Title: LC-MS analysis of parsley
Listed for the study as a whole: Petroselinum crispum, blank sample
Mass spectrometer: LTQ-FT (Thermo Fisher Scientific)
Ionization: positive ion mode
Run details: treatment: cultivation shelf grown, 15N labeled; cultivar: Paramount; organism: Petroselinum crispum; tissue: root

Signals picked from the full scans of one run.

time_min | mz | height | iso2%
35.68 | 398.2019 | 4.2e4 | 17
35.82 | 476.1760 | 5.8e4 | -
35.92 | 559.3057 | 3.2e4 | -
35.96 | 471.2434 | 4.0e4 | -
36.13 | 477.1732 | 5.8e4 | -
36.13 | 661.1971 | 4.4e4 | -
36.24 | 345.1309 | 6.0e4 | -
36.24 | 344.1339 | 5.5e4 | 16
36.24 | 665.2286 | 4.4e4 | 7
36.27 | 769.2518 | 2.8e4 | -
36.27 | 768.2558 | 2.7e4 | -
36.44 | 547.2436 | 3.7e4 | -
36.51 | 489.1861 | 3.8e4 | -
36.71 | 727.2075 | 5.8e4 | -
36.75 | 753.2449 | 6.4e4 | 8
36.75 | 591.1918 | 4.9e4 | 7
36.78 | 770.2710 | 7.5e4 | -
36.78 | 771.2672 | 6.1e4 | 9
36.94 | 365.1853 | 8.9e4 | -
37.22 | 751.2291 | 4.2e4 | -
37.26 | 667.2964 | 5.8e4 | -
37.26 | 768.2556 | 4.8e4 | -
37.33 | 769.2518 | 4.1e4 | -
37.33 | 448.2176 | 3.0e4 | 11
37.36 | 823.3351 | 4.1e4 | -
37.36 | 822.3392 | 3.5e4 | -
37.57 | 357.1131 | 5.2e4 | -
37.61 | 697.1609 | 4.4e4 | 9
37.71 | 556.2388 | 9.8e4 | -
37.71 | 519.2434 | 3.2e4 | -
37.71 | 479.1889 | 2.7e4 | -
37.75 | 478.1918 | 2.6e4 | -
37.85 | 715.2782 | 5.6e4 | 9
37.89 | 783.2339 | 4.4e4 | 10
37.89 | 714.2816 | 4.0e4 | 39
38.09 | 727.1713 | 6.0e4 | 9
38.15 | 380.1365 | 3.7e4 | 12
38.18 | 919.3386 | 4.0e4 | 13
38.21 | 570.2178 | 2.8e4 | -
38.25 | 523.2150 | 3.9e4 | -
38.25 | 571.2150 | 3.0e4 | -
38.25 | 373.1280 | 2.7e4 | -
38.28 | 522.2179 | 3.2e4 | -
38.28 | 855.4014 | 2.6e4 | -
38.56 | 520.2022 | 2.6e4 | -
38.66 | 463.1397 | 3.6e4 | -
38.66 | 677.2389 | 2.6e4 | -
38.74 | 683.2437 | 6.9e4 | -
38.88 | 499.2383 | 3.3e4 | -
38.92 | 551.1736 | 4.1e4 | -
38.92 | 550.1765 | 3.9e4 | -
38.92 | 425.0925 | 3.5e4 | -
38.95 | 813.2080 | 4.8e4 | 12
39.06 | 614.2950 | 2.6e4 | -
39.09 | 591.2542 | 6.5e4 | 5
39.20 | 727.1714 | 5.3e4 | 8
39.45 | 341.1383 | 3.3e4 | 10
39.63 | 571.2233 | 9.7e4 | 5
39.69 | 359.1336 | 5.7e4 | -
39.69 | 833.2867 | 4.9e4 | 10
39.69 | 539.2102 | 3.6e4 | -
39.69 | 554.2599 | 3.1e4 | -
39.73 | 583.1660 | 4.2e4 | -
39.73 | 531.1838 | 2.7e4 | -
39.73 | 538.2130 | 2.6e4 | -
39.79 | 614.2841 | 2.9e4 | -
39.83 | 399.2014 | 3.5e4 | -
39.83 | 614.3132 | 2.7e4 | -
39.86 | 413.1078 | 4.3e4 | -
39.86 | 562.1766 | 2.8e4 | -
39.89 | 499.2384 | 4.0e4 | -
39.89 | 563.1736 | 3.4e4 | -
39.93 | 889.3858 | 3.0e4 | -
39.96 | 614.3046 | 2.7e4 | -
40.06 | 801.2783 | 6.8e4 | 10
40.06 | 540.2074 | 4.4e4 | -
40.06 | 783.2551 | 3.8e4 | 6
40.09 | 373.1281 | 7.1e4 | -
40.09 | 800.2821 | 5.8e4 | -
40.09 | 541.2045 | 4.2e4 | -
40.20 | 783.1612 | 3.7e4 | 10
40.20 | 757.2185 | 3.0e4 | -
40.20 | 591.1918 | 2.7e4 | -
40.23 | 363.1648 | 4.7e4 | -
40.34 | 607.2015 | 5.2e4 | -
40.51 | 603.2493 | 3.8e4 | 11
40.55 | 413.1076 | 8.2e4 | -
40.55 | 430.1342 | 2.9e4 | -
40.69 | 445.1422 | 5.1e4 | -
40.76 | 431.1312 | 3.6e4 | -
40.76 | 603.2046 | 2.5e4 | -
40.93 | 471.1131 | 3.1e4 | -
41.00 | 643.2353 | 3.8e4 | -
41.04 | 183.0855 | 3.5e4 | -
41.04 | 657.2144 | 3.2e4 | -
41.04 | 552.8819 | 2.6e4 | -
41.10 | 614.3078 | 3.7e4 | -
41.10 | 552.8730 | 3.2e4 | -
41.10 | 691.0858 | 3.1e4 | -
41.14 | 614.2887 | 2.9e4 | -
41.14 | 172.0729 | 2.7e4 | -
41.20 | 467.1338 | 4.2e4 | -
41.20 | 557.1838 | 3.8e4 | -
41.24 | 614.3010 | 3.4e4 | -
41.27 | 691.0710 | 2.8e4 | -
41.31 | 390.1392 | 3.4e4 | 44
41.34 | 391.1362 | 8.7e4 | -
41.34 | 543.2563 | 7.2e4 | -
41.34 | 503.1521 | 4.7e4 | -
41.34 | 542.2592 | 3.4e4 | -
41.34 | 363.1800 | 2.9e4 | -
41.34 | 653.2047 | 2.6e4 | -
41.37 | 614.3202 | 3.4e4 | -
41.41 | 487.2925 | 3.3e4 | -
41.41 | 552.8874 | 2.6e4 | -
41.44 | 552.8564 | 2.8e4 | -
41.51 | 509.1992 | 6.1e4 | -
41.54 | 498.1967 | 8.2e4 | -
41.54 | 491.1756 | 8.1e4 | -
41.54 | 463.1596 | 5.1e4 | -
41.54 | 614.3084 | 2.9e4 | -
41.54 | 691.0943 | 2.6e4 | -
41.54 | 552.8796 | 2.6e4 | -
41.68 | 513.2306 | 3.4e4 | -
41.72 | 449.1649 | 3.1e4 | -
41.75 | 800.2605 | 4.4e4 | -
41.75 | 467.1887 | 2.6e4 | -
41.79 | 801.2568 | 1.0e5 | 12
41.79 | 614.3001 | 3.2e4 | -
41.86 | 445.1338 | 3.0e4 | -
41.89 | 437.2146 | 6.0e4 | -
41.89 | 436.2175 | 2.6e4 | 56
41.93 | 552.8778 | 2.9e4 | -
41.93 | 691.0902 | 2.9e4 | -
41.96 | 519.1858 | 3.4e4 | -
41.96 | 614.3070 | 3.2e4 | -
42.00 | 473.1650 | 5.8e4 | -
42.06 | 691.1041 | 2.6e4 | -
42.10 | 552.8883 | 2.6e4 | -
42.16 | 413.1336 | 3.7e4 | -
42.32 | 537.1964 | 7.4e4 | 4
42.32 | 691.0793 | 2.6e4 | -
42.32 | 552.8704 | 2.6e4 | -
42.36 | 512.1760 | 4.9e4 | -
42.36 | 614.2845 | 3.0e4 | -
42.36 | 573.2305 | 2.7e4 | -
42.36 | 552.8613 | 2.5e4 | -
42.39 | 513.1730 | 8.1e4 | -
42.39 | 333.0967 | 5.9e4 | -
42.39 | 614.2756 | 2.9e4 | -
42.42 | 631.2302 | 2.6e4 | 12
42.45 | 703.2563 | 3.8e4 | -
42.49 | 523.1807 | 7.0e4 | -
42.49 | 485.2720 | 5.0e4 | 10
42.49 | 614.3019 | 3.1e4 | -
42.49 | 484.2750 | 2.8e4 | -
42.49 | 449.2379 | 2.6e4 | -
42.52 | 549.2539 | 2.5e4 | -
42.55 | 614.3142 | 2.7e4 | -
42.59 | 709.2596 | 4.4e4 | 10
42.59 | 565.1548 | 3.7e4 | -
42.66 | 859.3435 | 4.7e4 | 10
42.69 | 691.2355 | 2.6e4 | -
42.69 | 415.1784 | 2.5e4 | -
42.72 | 369.1178 | 3.5e4 | -
42.72 | 614.2919 | 2.7e4 | -
42.75 | 614.2691 | 3.0e4 | -
42.75 | 691.0499 | 2.5e4 | -
42.78 | 323.1276 | 3.9e4 | -
42.78 | 691.0638 | 2.6e4 | -
42.80 | 609.2157 | 4.7e4 | -
42.80 | 552.8893 | 3.6e4 | -
42.86 | 552.8556 | 2.6e4 | -
42.88 | 1058.4243 | 6.4e4 | -
42.88 | 323.1276 | 6.2e4 | -
42.88 | 681.2697 | 4.0e4 | -
42.88 | 566.2595 | 2.7e4 | -
42.91 | 341.1383 | 1.1e5 | -
42.91 | 669.2698 | 8.5e4 | 8
42.91 | 552.8701 | 4.1e4 | -
42.91 | 691.0827 | 4.1e4 | -
42.91 | 502.6142 | 2.7e4 | -
42.99 | 614.3051 | 3.7e4 | -
42.99 | 552.8778 | 3.1e4 | -
43.02 | 459.1496 | 4.3e4 | -
43.02 | 675.1221 | 2.6e4 | -
43.05 | 643.1845 | 6.6e4 | -
43.05 | 735.2253 | 5.2e4 | -
43.05 | 659.1582 | 2.8e4 | -
43.15 | 595.1653 | 1.1e5 | 7
43.15 | 625.2774 | 5.7e4 | -
43.22 | 614.2954 | 2.9e4 | -
43.39 | 691.2593 | 4.9e4 | -
43.39 | 517.1702 | 4.5e4 | 4
43.46 | 691.0639 | 2.6e4 | -
43.49 | 643.1843 | 7.6e4 | 5
43.49 | 851.3089 | 3.4e4 | 15
43.53 | 671.2334 | 5.3e4 | 8
43.53 | 459.1495 | 3.4e4 | -
43.53 | 659.1582 | 3.3e4 | -
43.53 | 552.8579 | 2.6e4 | -
43.74 | 625.1758 | 4.8e4 | -
43.74 | 643.2593 | 3.7e4 | -
43.77 | 689.2408 | 5.8e4 | -
43.77 | 688.2442 | 3.8e4 | 59
43.77 | 553.2044 | 3.0e4 | -
43.77 | 373.1281 | 2.6e4 | -
43.81 | 789.3213 | 6.1e4 | 12
43.81 | 699.2643 | 2.9e4 | 12
43.92 | 653.2962 | 3.0e4 | -
43.95 | 704.8600 | 4.4e4 | -
43.98 | 705.3589 | 8.5e4 | -
44.05 | 614.2807 | 3.0e4 | -
44.13 | 727.2075 | 6.7e4 | 9
44.16 | 611.2330 | 6.7e4 | 7
44.20 | 614.2870 | 2.8e4 | -
44.20 | 695.2148 | 2.7e4 | -
44.49 | 505.2640 | 4.4e4 | -
44.49 | 331.1020 | 2.9e4 | -
44.52 | 453.1389 | 4.9e4 | -
44.52 | 471.1625 | 4.8e4 | -
44.52 | 313.0916 | 3.6e4 | -
44.52 | 470.1654 | 2.9e4 | -
44.52 | 614.2956 | 2.7e4 | -
44.59 | 511.1444 | 3.2e4 | -
44.63 | 614.3104 | 2.9e4 | -
44.63 | 691.0925 | 2.5e4 | -
44.70 | 627.2042 | 4.4e4 | -
44.70 | 433.1127 | 3.6e4 | -
44.70 | 626.2074 | 3.0e4 | -
44.70 | 614.3193 | 2.5e4 | -
44.73 | 567.1704 | 5.3e4 | -
44.77 | 543.1706 | 3.1e4 | -
44.80 | 695.1450 | 1.1e5 | 7
44.84 | 509.2379 | 2.5e4 | -
44.94 | 911.3232 | 1.2e5 | 15
44.94 | 413.1079 | 4.3e4 | -
44.97 | 433.1703 | 6.6e4 | -
44.97 | 431.1314 | 4.6e4 | -
44.97 | 745.1587 | 3.9e4 | -
44.97 | 614.2927 | 3.8e4 | -
44.97 | 689.1926 | 3.3e4 | -
44.97 | 451.1940 | 3.3e4 | -
45.00 | 729.1847 | 9.8e4 | 9
45.00 | 837.2424 | 7.4e4 | 13
45.00 | 515.1243 | 6.3e4 | -
45.00 | 761.1218 | 4.1e4 | 21
45.00 | 875.3120 | 2.9e4 | -
45.00 | 430.1344 | 2.7e4 | 38
45.00 | 768.2558 | 2.6e4 | -
45.03 | 479.1030 | 9.3e4 | -
45.06 | 538.1402 | 6.0e4 | -
45.06 | 459.1496 | 4.9e4 | -
45.06 | 760.1146 | 3.1e4 | -
45.08 | 471.1497 | 9.8e4 | -
45.08 | 552.8628 | 3.1e4 | -
45.11 | 489.1733 | 6.4e4 | -
45.11 | 614.3065 | 4.2e4 | -
45.11 | 488.1764 | 3.3e4 | -
45.11 | 685.2365 | 2.8e4 | -
45.11 | 651.1555 | 2.7e4 | -
45.14 | 307.1023 | 3.8e4 | -
45.20 | 552.8894 | 2.6e4 | -
45.23 | 564.2150 | 4.3e4 | -
45.23 | 1271.3536 | 4.1e4 | 37
45.23 | 625.2252 | 3.7e4 | -
45.23 | 1035.3004 | 2.8e4 | -
45.23 | 271.0582 | 2.7e4 | -
45.26 | 552.8717 | 4.2e4 | -
45.26 | 502.6119 | 2.5e4 | -
45.29 | 1171.3543 | 5.5e4 | 25
45.32 | 1145.3756 | 7.1e4 | 24
45.32 | 789.8282 | 4.3e4 | -
45.32 | 1382.1572 | 3.6e4 | -
45.32 | 502.6039 | 3.5e4 | -
45.32 | 566.1285 | 3.0e4 | -
45.35 | 614.3263 | 7.1e4 | -
45.35 | 691.1121 | 6.3e4 | -
45.35 | 625.2263 | 2.9e4 | -
45.38 | 614.3124 | 9.3e4 | -
45.38 | 1411.3823 | 6.3e4 | -
45.38 | 502.6215 | 4.9e4 | -
45.38 | 1129.1882 | 4.8e4 | -
45.38 | 394.9209 | 4.0e4 | -
45.38 | 1105.7395 | 3.3e4 | -
45.38 | 1129.3627 | 3.2e4 | -
45.38 | 172.0731 | 3.0e4 | -
45.41 | 1130.1940 | 5.6e4 | -
45.41 | 1412.8856 | 4.9e4 | -
45.41 | 113.0334 | 3.6e4 | -
45.44 | 691.0906 | 6.5e4 | -
45.44 | 789.8154 | 3.9e4 | -
45.47 | 614.2934 | 7.8e4 | -
45.47 | 552.8667 | 6.3e4 | -
45.50 | 271.0587 | 1.0e5 | -
45.50 | 614.3007 | 1.0e5 | -
45.50 | 1411.8833 | 9.1e4 | -
45.50 | 552.8724 | 8.4e4 | -
45.50 | 691.0802 | 8.0e4 | -
45.50 | 502.6109 | 5.1e4 | -
45.50 | 1127.6339 | 4.7e4 | -
45.50 | 789.8022 | 4.5e4 | -
45.50 | 394.9098 | 4.3e4 | -
45.50 | 113.0334 | 3.5e4 | -
45.50 | 1125.8701 | 3.4e4 | -
45.50 | 368.5847 | 3.1e4 | -
45.50 | 460.7261 | 3.0e4 | -
45.50 | 425.2862 | 2.9e4 | -
45.53 | 1131.1880 | 2.6e4 | -
45.56 | 425.2966 | 3.1e4 | -
45.56 | 368.5913 | 3.1e4 | -
45.56 | 1105.7286 | 2.9e4 | -
45.56 | 614.3290 | 2.6e4 | -
45.56 | 1413.3865 | 2.5e4 | -
45.59 | 552.8810 | 7.1e4 | -
45.59 | 394.9156 | 2.9e4 | -
45.59 | 566.1296 | 2.8e4 | -
45.62 | 681.1674 | 2.9e4 | -
45.68 | 993.2885 | 6.6e4 | -
45.71 | 614.2800 | 3.9e4 | -
45.71 | 691.0620 | 3.6e4 | -
45.71 | 552.8556 | 3.2e4 | -
45.74 | 1145.3741 | 5.2e4 | -
45.77 | 599.2467 | 3.3e4 | -
45.82 | 429.1393 | 7.2e4 | -
45.82 | 447.1628 | 6.3e4 | -
45.82 | 446.1656 | 3.2e4 | -
45.85 | 614.3114 | 3.9e4 | -
45.94 | 459.1497 | 2.6e4 | -
45.96 | 477.1733 | 2.7e4 | -
45.99 | 614.3353 | 3.7e4 | -
45.99 | 552.9056 | 3.2e4 | -
45.99 | 691.1229 | 3.1e4 | -
46.02 | 614.3239 | 4.1e4 | -
46.02 | 517.1764 | 3.8e4 | -
46.02 | 691.1104 | 3.6e4 | -
46.02 | 552.8968 | 3.4e4 | -
46.04 | 301.0706 | 5.9e4 | -
46.10 | 614.3082 | 4.4e4 | -
46.10 | 552.8792 | 3.6e4 | -
46.10 | 1189.2526 | 2.5e4 | -
46.12 | 552.8699 | 2.8e4 | -
46.15 | 723.3198 | 4.7e4 | -
46.20 | 691.0691 | 3.3e4 | -
46.23 | 183.0855 | 2.9e4 | -
46.28 | 543.1839 | 3.6e4 | -
46.34 | 614.2967 | 3.5e4 | -
46.34 | 691.0816 | 3.3e4 | -
46.37 | 313.1256 | 3.5e4 | -
46.37 | 641.2221 | 2.8e4 | -
46.39 | 614.2846 | 3.9e4 | -
46.39 | 1253.3925 | 2.5e4 | -
46.42 | 172.0727 | 4.6e4 | -
46.45 | 502.6416 | 3.6e4 | -
46.48 | 1265.3922 | 4.0e4 | 34
46.48 | 707.2424 | 3.7e4 | -
46.51 | 623.2123 | 7.3e4 | -
46.51 | 183.0855 | 5.1e4 | -
46.51 | 552.8833 | 4.5e4 | -
46.51 | 635.2125 | 3.9e4 | -
46.51 | 313.0917 | 2.6e4 | -
46.54 | 301.0706 | 7.6e4 | -
46.54 | 172.0731 | 5.0e4 | -
46.54 | 261.0865 | 2.8e4 | -
46.57 | 614.3234 | 7.5e4 | -
46.57 | 552.8917 | 6.6e4 | -
46.57 | 502.6293 | 4.3e4 | -
46.57 | 711.2262 | 2.7e4 | -
46.57 | 1105.7480 | 2.7e4 | -
46.57 | 425.3030 | 2.6e4 | -
46.60 | 183.0862 | 6.1e4 | -
46.66 | 633.2511 | 2.9e4 | -
46.69 | 313.1258 | 6.0e4 | -
46.69 | 552.8843 | 5.3e4 | -
46.69 | 691.1002 | 5.2e4 | -
46.69 | 499.2511 | 4.3e4 | -
46.69 | 502.6223 | 3.5e4 | -
46.69 | 394.9208 | 2.8e4 | -
46.74 | 614.2828 | 3.5e4 | -
46.74 | 691.0661 | 3.2e4 | -
46.77 | 172.0733 | 5.0e4 | -
46.79 | 614.3147 | 6.2e4 | -
46.79 | 691.1051 | 5.1e4 | -
46.79 | 1245.3132 | 4.6e4 | 30
46.79 | 789.8258 | 3.4e4 | -
46.79 | 1382.1545 | 2.9e4 | -
46.82 | 313.1257 | 6.2e4 | -
46.82 | 271.0597 | 4.7e4 | -
46.82 | 587.2545 | 2.5e4 | -
46.84 | 614.3400 | 4.2e4 | -
46.84 | 552.9074 | 3.7e4 | -
46.84 | 1215.3022 | 3.6e4 | -
46.84 | 1339.3905 | 2.7e4 | -
46.87 | 614.3258 | 5.9e4 | -
46.87 | 691.1145 | 5.2e4 | -
46.90 | 651.1101 | 6.9e4 | -
46.90 | 789.8400 | 3.5e4 | -
46.93 | 183.0856 | 6.7e4 | -
46.93 | 172.0729 | 5.3e4 | -
46.93 | 745.0933 | 2.9e4 | -
